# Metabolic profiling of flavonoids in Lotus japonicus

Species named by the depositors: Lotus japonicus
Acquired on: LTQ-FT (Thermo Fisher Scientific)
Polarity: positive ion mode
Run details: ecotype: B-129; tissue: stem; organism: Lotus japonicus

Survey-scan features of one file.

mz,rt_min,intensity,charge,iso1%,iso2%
249.2057,25.93,1.7e4,1,24,-
235.1803,25.95,1.7e4,-,-,-
578.3038,25.99,9.0e3,3,111,-
235.1802,26.04,1.8e4,1,14,-
514.2867,26.04,1.5e4,1,24,-
309.9974,26.04,1.4e4,-,-,-
271.1877,26.06,2.3e4,1,14,-
249.2058,26.11,2.0e4,-,-,-
585.2148,26.14,1.0e4,-,-,-
627.1551,26.16,1.2e4,1,35,-
235.1802,26.18,1.6e4,-,-,-
309.9975,26.20,1.4e4,-,-,-
444.2073,26.23,1.2e4,1,26,-
389.2166,26.28,1.7e4,-,-,-
249.2058,26.28,1.5e4,-,-,-
546.1602,26.32,1.1e4,1,24,-
271.1878,26.33,2.2e4,1,19,-
287.0549,26.33,1.4e4,-,-,-
789.2077,26.35,8.8e3,-,-,-
235.1803,26.37,1.8e4,-,-,-
389.2168,26.40,3.1e4,1,18,-
287.0546,26.45,2.6e4,-,-,-
308.0005,26.48,1.6e4,-,-,-
489.1001,26.50,2.8e4,-,-,-
271.1877,26.50,2.7e4,-,-,-
309.9975,26.50,1.9e4,-,-,-
433.1338,26.50,9.8e3,-,-,-
235.1802,26.52,1.9e4,-,-,-
503.0704,26.52,1.1e4,-,-,-
449.1241,26.52,9.7e3,1,27,-
937.1997,26.52,8.9e3,-,-,-
1013.2748,26.53,1.3e4,1,49,-
451.1154,26.55,3.7e4,1,28,-
565.1760,26.55,3.2e4,1,31,-
891.1473,26.55,1.2e4,-,-,-
450.0995,26.55,1.2e4,-,-,-
441.1001,26.55,1.1e4,-,-,-
955.2099,26.55,9.8e3,1,42,-
587.1577,26.56,1.1e4,-,-,-
436.1448,26.56,1.0e4,-,-,-
915.2178,26.58,2.9e4,1,41,16
875.1754,26.58,9.9e3,-,-,-
1057.3792,26.58,8.9e3,-,-,-
271.1878,26.59,2.5e4,-,-,-
467.1182,26.59,1.3e4,-,-,-
1237.3066,26.61,3.5e4,1,60,-
449.1178,26.63,2.2e4,-,-,-
249.2058,26.63,1.7e4,1,25,-
225.0541,26.64,2.0e4,-,-,-
818.9811,26.64,1.4e4,-,-,-
627.1553,26.68,2.7e4,1,21,-
476.1760,26.68,2.0e4,-,-,-
1075.2545,26.69,1.3e4,1,51,-
1345.3068,26.69,1.1e4,1,67,-
308.0004,26.72,1.6e4,-,-,-
812.9897,26.72,9.7e3,-,-,-
363.1397,26.74,2.2e4,-,-,-
368.0950,26.74,1.0e4,-,-,-
225.0563,26.75,2.1e4,-,-,-
359.1334,26.75,1.2e4,-,-,-
381.1154,26.75,8.8e3,-,-,-
828.2546,26.77,1.5e4,1,42,-
380.0321,26.80,1.1e4,-,-,-
464.1396,26.85,3.1e4,1,20,-
469.0950,26.85,1.4e4,-,-,-
538.1552,26.85,1.2e4,-,-,-
235.1802,26.87,1.7e4,-,-,-
589.2461,26.87,1.3e4,-,-,-
584.2909,26.88,2.4e4,1,22,-
434.1954,26.88,1.6e4,-,-,-
400.1678,26.88,1.1e4,-,-,-
741.2230,26.90,3.6e4,1,40,-
309.9974,26.90,1.8e4,-,-,-
919.2703,26.90,1.7e4,1,48,-
568.1659,26.90,9.8e3,-,-,-
769.1855,26.92,1.7e4,1,39,-
1037.3506,26.92,8.9e3,-,-,-
434.1957,26.93,2.5e4,1,26,-
439.1508,26.93,2.4e4,1,19,15
855.3247,26.93,2.3e4,1,44,-
235.1802,26.93,1.9e4,1,23,-
249.2058,26.93,1.9e4,-,-,-
287.0549,26.93,1.2e4,-,-,-
793.1520,26.93,1.2e4,-,-,-
217.1008,26.93,1.1e4,2,21,-
219.5785,26.93,1.0e4,2,24,-
436.1488,26.93,1.0e4,-,-,-
217.1019,26.93,8.9e3,2,26,-
865.2749,26.95,2.2e4,1,53,-
850.3691,26.95,2.2e4,1,35,-
785.1579,26.95,1.6e4,-,-,-
455.1311,26.95,1.2e4,-,-,-
399.1595,26.95,1.2e4,-,-,-
501.1278,26.95,1.1e4,-,-,-
1025.4468,26.95,9.0e3,1,48,-
378.0349,26.97,2.8e4,-,-,-
625.1758,26.98,1.2e4,1,26,-
887.2568,27.00,1.0e4,-,-,-
287.0546,27.02,1.6e4,-,-,-
376.0379,27.06,2.9e4,-,-,-
479.1182,27.06,2.7e4,1,24,-
271.1877,27.06,2.4e4,-,-,-
235.1803,27.06,1.6e4,1,19,-
308.0004,27.10,1.6e4,-,-,-
271.1878,27.16,2.6e4,-,-,-
287.0548,27.16,1.6e4,1,24,-
898.2104,27.16,1.1e4,-,-,-
763.2049,27.20,2.9e4,1,42,-
1189.3225,27.20,2.7e4,1,50,19
370.6122,27.20,1.3e4,2,33,-
540.9465,27.20,8.8e3,-,-,-
489.1000,27.21,2.3e4,1,20,-
642.2211,27.21,1.9e4,1,39,-
235.1803,27.23,2.0e4,1,16,-
308.0004,27.28,1.4e4,1,30,-
287.0548,27.28,1.2e4,-,-,-
883.2070,27.28,9.8e3,-,-,-
513.2176,27.31,1.1e4,-,-,-
434.1297,27.31,9.6e3,-,-,-
309.9974,27.35,1.5e4,-,-,-
1041.4062,27.36,2.1e4,1,70,18
471.0805,27.36,1.2e4,-,-,-
452.1075,27.36,9.4e3,2,50,-
711.1762,27.38,2.3e4,1,34,-
881.2339,27.38,2.2e4,1,42,-
487.0532,27.38,2.2e4,-,-,-
227.5579,27.38,2.1e4,2,17,-
495.0474,27.38,1.7e4,-,-,-
471.0897,27.38,1.6e4,1,27,-
889.2172,27.38,1.5e4,-,-,-
931.1689,27.38,1.4e4,1,37,-
797.1801,27.38,1.3e4,-,-,-
909.2243,27.38,1.2e4,1,44,-
918.1699,27.38,1.1e4,-,-,-
884.2332,27.38,8.9e3,2,71,-
308.0003,27.39,1.6e4,-,-,-
227.5561,27.39,1.2e4,2,31,-
217.0686,27.39,1.1e4,-,-,-
497.0444,27.39,9.5e3,-,-,-
443.6214,27.39,9.5e3,2,45,-
227.5589,27.41,1.7e4,2,21,-
1026.4770,27.41,9.3e3,2,133,-
378.0349,27.43,3.0e4,-,-,-
832.1584,27.44,2.4e4,1,42,-
249.2058,27.44,2.0e4,-,-,-
344.1338,27.46,3.3e4,1,21,-
816.1856,27.46,2.2e4,1,43,-
732.2706,27.46,9.9e3,-,-,-
889.2619,27.46,9.0e3,-,-,-
919.2700,27.47,2.0e4,1,48,-
346.1085,27.47,1.6e4,-,-,-
840.1527,27.47,1.5e4,1,36,32
734.1263,27.47,1.0e4,-,-,-
224.5549,27.49,1.8e4,-,-,-
581.1497,27.49,1.4e4,1,34,-
726.1321,27.49,1.3e4,-,-,-
389.1552,27.49,1.0e4,-,-,-
309.9975,27.51,1.8e4,-,-,-
216.5681,27.51,1.5e4,-,-,-
376.0379,27.52,3.1e4,-,-,-
411.1372,27.52,1.7e4,-,-,-
840.2548,27.52,1.4e4,-,-,-
411.1259,27.52,1.1e4,-,-,-
597.1809,27.54,3.5e4,1,40,-
744.1304,27.54,2.2e4,-,-,-
389.1441,27.54,2.0e4,1,26,-
691.2188,27.54,1.8e4,1,31,-
756.2316,27.54,1.6e4,1,40,-
1074.2705,27.54,1.0e4,-,-,-
545.6255,27.54,1.0e4,-,-,-
708.2451,27.55,2.8e4,1,31,-
537.6393,27.55,2.7e4,2,40,-
735.1828,27.55,2.7e4,1,30,-
757.1270,27.55,2.4e4,1,38,-
710.1921,27.55,2.3e4,2,84,-
715.1767,27.55,2.1e4,1,36,-
368.0905,27.55,2.0e4,-,-,-
365.0865,27.55,1.4e4,2,32,-
718.1782,27.55,1.1e4,-,-,-
729.1655,27.57,2.3e4,1,35,-
235.1803,27.57,2.0e4,-,-,-
1118.7207,27.60,1.0e4,-,-,-
249.2058,27.62,2.0e4,-,-,-
449.0530,27.62,1.1e4,-,-,-
482.0853,27.62,9.7e3,-,-,-
1172.2363,27.62,9.4e3,1,70,-
1140.2986,27.62,8.8e3,1,49,-
387.1081,27.63,1.1e4,-,-,-
1124.6362,27.70,9.0e3,-,-,-
889.2605,27.70,8.8e3,-,-,-
425.1781,27.72,1.9e4,-,-,-
496.1634,27.72,8.9e3,-,-,-
381.1325,27.73,3.7e4,-,-,-
403.1962,27.73,3.5e4,1,20,-
386.0879,27.75,2.6e4,1,15,-
506.1866,27.78,3.1e4,1,19,-
308.0005,27.78,1.7e4,-,-,-
878.3639,27.78,9.6e3,-,-,-
309.9974,27.80,1.7e4,-,-,-
511.1420,27.80,1.1e4,-,-,-
876.1670,27.80,9.1e3,-,-,-
386.6029,27.82,3.3e4,2,76,-
257.7401,27.82,1.7e4,3,31,-
257.7386,27.82,1.4e4,3,37,-
257.7367,27.82,1.3e4,3,42,-
635.1549,27.82,1.3e4,2,59,-
387.1045,27.82,1.2e4,2,46,-
1253.3364,27.83,2.8e4,1,56,-
271.1878,27.83,2.7e4,1,14,-
387.1113,27.83,1.6e4,2,24,-
1285.2734,27.85,1.5e4,1,63,-
642.2211,27.85,1.4e4,-,-,-
1039.9862,27.85,1.1e4,-,-,-
1295.2675,27.85,9.7e3,1,44,48
707.1940,27.86,2.6e4,2,72,-
440.1486,27.86,1.2e4,-,-,-
467.1599,27.88,2.1e4,2,41,-
941.2500,27.88,2.0e4,1,49,-
249.2058,27.88,1.9e4,-,-,-
936.2653,27.88,1.7e4,2,94,-
309.9975,27.88,1.6e4,-,-,-
497.1054,27.88,1.4e4,-,-,-
1067.4218,27.88,1.4e4,1,44,-
240.5660,27.88,1.0e4,2,21,-
467.1540,27.88,9.8e3,2,43,-
812.9899,27.88,9.0e3,-,-,-
566.0853,27.88,9.0e3,-,-,-
1165.8369,27.90,9.6e3,-,-,-
469.6367,27.90,9.0e3,2,32,-
562.0896,27.91,2.2e4,1,23,61
554.0955,27.91,1.8e4,-,-,-
235.1803,27.91,1.8e4,-,-,-
478.1229,27.91,1.8e4,2,37,-
970.2009,27.91,1.5e4,-,-,-
961.2558,27.91,1.4e4,1,45,-
478.1795,27.91,1.1e4,-,-,-
385.1468,27.91,9.3e3,-,-,-
380.1915,27.91,9.1e3,-,-,-
1039.4848,27.93,1.1e4,1,62,-
543.1019,27.93,9.1e3,-,-,-
579.1495,27.95,2.3e4,1,32,-
856.3438,27.95,1.9e4,1,43,-
629.1709,27.95,1.3e4,-,-,-
861.2990,27.95,1.3e4,1,41,-
893.2363,27.95,1.2e4,-,-,-
877.2647,27.95,9.2e3,-,-,-
901.2306,27.95,8.8e3,1,44,-
786.3316,27.97,9.3e3,-,-,-
398.2020,27.98,2.4e4,1,17,-
403.1573,27.98,1.6e4,1,23,22
238.0896,27.98,9.5e3,-,-,-
409.1104,28.01,1.8e4,1,20,-
404.1549,28.03,1.6e4,1,22,-
902.2549,28.12,1.4e4,1,39,-
249.2058,28.13,1.8e4,1,20,-
411.1987,28.13,1.7e4,1,18,-
924.2363,28.13,9.6e3,1,46,-
561.8392,28.17,1.1e4,1,20,-
1123.6321,28.20,1.3e4,-,-,-
713.1554,28.20,9.6e3,1,37,-
496.1631,28.22,1.2e4,1,21,-
419.0911,28.22,9.5e3,-,-,-
308.0005,28.26,1.6e4,-,-,-
1125.6825,28.27,2.8e4,-,-,-
235.1803,28.27,1.9e4,-,-,-
309.9975,28.27,1.5e4,-,-,-
786.3315,28.30,9.8e3,1,39,-
433.1127,28.36,1.2e4,1,24,-
902.2549,28.38,3.7e4,1,43,13
924.2367,28.39,2.2e4,1,36,17
751.1861,28.41,8.9e3,1,35,-
754.2580,28.46,1.6e4,1,29,-
235.1802,28.48,2.0e4,1,18,-
308.0004,28.48,1.5e4,1,19,-
588.1919,28.48,1.2e4,-,-,-
209.5500,28.48,1.0e4,-,-,-
249.2058,28.49,1.8e4,-,-,-
587.2305,28.53,2.1e4,1,32,-
271.1877,28.54,2.5e4,-,-,-
249.2058,28.54,2.0e4,-,-,-
209.5489,28.54,1.5e4,2,13,-
786.3314,28.56,1.2e4,1,37,-
943.2814,28.58,2.9e4,1,53,18
688.2804,28.58,9.8e3,1,25,-
422.1892,28.59,1.1e4,-,-,-
459.2222,28.61,1.3e4,-,-,-
249.2058,28.63,1.9e4,1,20,-
309.9975,28.63,1.7e4,-,-,-
511.1418,28.64,3.3e4,1,29,-
783.1423,28.64,1.0e4,1,38,-
818.9810,28.66,2.4e4,1,29,25
235.1803,28.66,2.4e4,1,15,-
812.9898,28.66,1.6e4,1,39,-
209.5485,28.66,1.6e4,2,19,-
803.2235,28.66,1.3e4,1,43,-
506.1778,28.66,1.2e4,-,-,-
789.1905,28.66,9.7e3,-,-,-
209.5470,28.66,8.9e3,2,34,-
519.0807,28.66,8.7e3,-,-,-
308.0004,28.69,2.2e4,-,-,-
845.2336,28.69,1.9e4,1,44,-
258.0968,28.69,1.3e4,-,-,-
573.0939,28.69,1.0e4,-,-,-
304.6399,28.69,8.9e3,-,-,-
765.1610,28.71,1.6e4,-,-,-
805.1628,28.71,1.3e4,-,-,-
525.0980,28.71,1.1e4,-,-,-
544.0508,28.71,1.1e4,-,-,-
515.1307,28.72,2.6e4,2,36,-
309.9974,28.72,1.9e4,-,-,-
751.1498,28.72,1.2e4,-,-,-
635.1622,28.72,9.7e3,2,46,-
263.0523,28.74,3.4e4,1,14,-
783.1098,28.74,1.7e4,-,-,-
498.1602,28.74,1.4e4,-,-,-
395.0991,28.74,1.4e4,2,35,-
301.0702,28.74,1.3e4,-,-,-
305.0651,28.74,1.3e4,-,-,-
467.1098,28.74,1.2e4,-,-,-
751.1856,28.74,8.9e3,-,-,-
775.1158,28.75,3.6e4,-,-,-
505.0918,28.75,3.5e4,1,30,-
534.0452,28.75,2.8e4,1,37,-
540.6119,28.75,1.9e4,3,81,-
491.2121,28.75,1.2e4,-,-,-
609.2672,28.77,1.5e4,-,-,-
545.0441,28.79,2.4e4,1,26,69
489.1000,28.79,2.2e4,-,-,-
467.1109,28.79,1.8e4,-,-,-
380.0708,28.79,9.0e3,-,-,-
481.1338,28.80,2.5e4,1,31,-
305.0652,28.80,2.4e4,-,-,-
258.0970,28.80,1.7e4,-,-,-
776.1190,28.80,1.4e4,1,30,-
535.0428,28.80,1.0e4,-,-,-
711.2126,28.80,1.0e4,-,-,-
880.3483,28.80,8.9e3,-,-,-
344.0105,28.80,8.9e3,-,-,-
271.1877,28.80,8.8e3,-,-,-
301.0704,28.82,2.2e4,-,-,-
304.6406,28.82,9.5e3,-,-,-
785.1068,28.83,1.1e4,-,-,-
784.1127,28.83,1.1e4,-,-,-
868.2157,28.85,8.8e3,-,-,-
845.2339,28.87,3.8e4,-,-,-
638.1495,28.87,3.3e4,2,79,-
456.1992,28.87,1.9e4,-,-,-
540.1346,28.87,1.2e4,-,-,-
889.2594,28.87,1.0e4,-,-,-
231.5602,28.88,2.8e4,-,-,-
518.1179,28.88,1.5e4,2,60,-
479.1309,28.90,2.2e4,2,59,-
1059.1944,28.90,2.1e4,1,61,47
526.1040,28.90,1.2e4,-,-,-
228.1021,28.90,9.7e3,-,-,-
1051.1994,28.91,3.3e4,1,49,27
389.6009,28.91,2.9e4,2,30,-
867.2126,28.91,2.1e4,-,-,-
235.1803,28.91,2.0e4,-,-,-
1154.7985,28.91,1.9e4,-,-,-
309.9974,28.91,1.8e4,-,-,-
795.1743,28.91,1.6e4,-,-,-
846.2368,28.91,1.5e4,-,-,-
995.2784,28.91,1.4e4,2,75,-
228.1045,28.91,1.3e4,2,26,-
461.1551,28.91,1.2e4,-,-,-
1063.1905,28.91,9.5e3,-,-,-
625.1591,28.91,9.2e3,2,61,-
737.7063,28.91,8.8e3,-,-,-
602.3394,28.93,2.4e4,-,-,-
1217.3732,28.93,2.3e4,1,57,29
737.2046,28.93,2.1e4,-,-,-
308.0006,28.93,1.9e4,-,-,-
786.3320,28.93,1.9e4,-,-,-
1249.3099,28.93,1.6e4,-,-,-
228.1036,28.93,1.4e4,2,24,-
836.2592,28.93,1.3e4,2,100,-
389.5968,28.93,1.2e4,2,74,-
943.2645,28.93,9.8e3,-,-,-
1245.3099,28.93,9.5e3,-,-,-
495.2435,28.93,9.4e3,-,-,-
301.0709,28.94,2.0e4,-,-,-
894.3803,28.94,1.9e4,-,-,-
389.6033,28.94,1.8e4,2,38,-
878.2343,28.94,1.1e4,-,-,-
465.1264,28.94,1.1e4,-,-,-
232.0632,28.94,1.0e4,-,-,-
784.3164,28.96,2.0e4,1,41,-
899.3356,28.96,1.9e4,1,37,-
741.1575,28.96,1.8e4,-,-,-
733.1634,28.96,1.8e4,-,-,-
241.0706,28.96,1.4e4,-,-,-
578.1859,28.96,8.9e3,-,-,-
467.1106,28.98,1.0e4,-,-,-
1021.2386,28.98,8.8e3,-,-,-
231.5633,28.99,2.4e4,-,-,-
235.1802,28.99,2.1e4,-,-,-
483.1472,28.99,1.4e4,-,-,-
409.1833,29.01,3.5e4,1,21,-
689.1779,29.01,1.1e4,-,-,-
